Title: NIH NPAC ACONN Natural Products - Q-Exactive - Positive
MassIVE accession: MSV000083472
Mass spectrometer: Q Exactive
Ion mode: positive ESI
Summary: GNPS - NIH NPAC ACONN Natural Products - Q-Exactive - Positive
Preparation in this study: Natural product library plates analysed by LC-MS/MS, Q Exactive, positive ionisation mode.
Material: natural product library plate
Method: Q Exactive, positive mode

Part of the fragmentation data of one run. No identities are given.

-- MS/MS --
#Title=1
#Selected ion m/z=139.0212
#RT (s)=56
> 61.011: 64
> 76.998: 63
> 86.004: 248
> 88.000: 67
> 95.009: 58
> 97.008: 34
> 97.994: 42
> 107.000: 410
> 108.996: 67
> 116.005: 1000
> 118.002: 118
> 120.002: 37
> 125.010: 80

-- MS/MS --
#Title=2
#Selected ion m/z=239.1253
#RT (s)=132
> 86.097: 100
> 89.059: 62
> 112.076: 127
> 124.000: 66
> 239.125: 1000

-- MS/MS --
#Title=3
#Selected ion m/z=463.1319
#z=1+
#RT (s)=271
> 143.008: 243
> 145.024: 1000
> 151.170: 37
> 243.060: 975

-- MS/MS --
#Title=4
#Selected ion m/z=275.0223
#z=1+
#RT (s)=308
> 56.965: 820
> 85.978: 49
> 241.989: 110
> 250.016: 81
> 257.167: 51
> 259.999: 1000
> 275.022: 244

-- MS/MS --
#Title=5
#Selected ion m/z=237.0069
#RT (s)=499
> 56.965: 1000
> 218.997: 210
> 237.007: 860

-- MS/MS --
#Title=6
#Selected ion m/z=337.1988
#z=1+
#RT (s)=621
> 63.980: 40
> 64.961: 57
> 233.081: 670
> 337.199: 1000

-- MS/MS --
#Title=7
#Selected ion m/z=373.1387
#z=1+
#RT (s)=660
> 133.065: 99
> 175.896: 61
> 187.073: 230
> 194.032: 69
> 201.956: 68
> 209.055: 636
> 212.023: 56
> 267.232: 65
> 305.821: 58
> 323.085: 205
> 358.116: 1000
> 373.139: 578

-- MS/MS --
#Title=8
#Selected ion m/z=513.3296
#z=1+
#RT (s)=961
> 55.959: 56
> 61.986: 67
> 75.043: 66
> 112.076: 87
> 122.905: 67
> 356.215: 125
> 356.255: 1000
> 513.330: 387

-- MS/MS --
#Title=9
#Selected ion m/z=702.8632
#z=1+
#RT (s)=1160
> 70.995: 49
> 90.977: 279
> 91.869: 91
> 158.964: 473
> 226.951: 1000
> 237.969: 45
> 241.864: 41
> 294.940: 77
> 362.926: 154
> 413.821: 53
> 522.266: 52
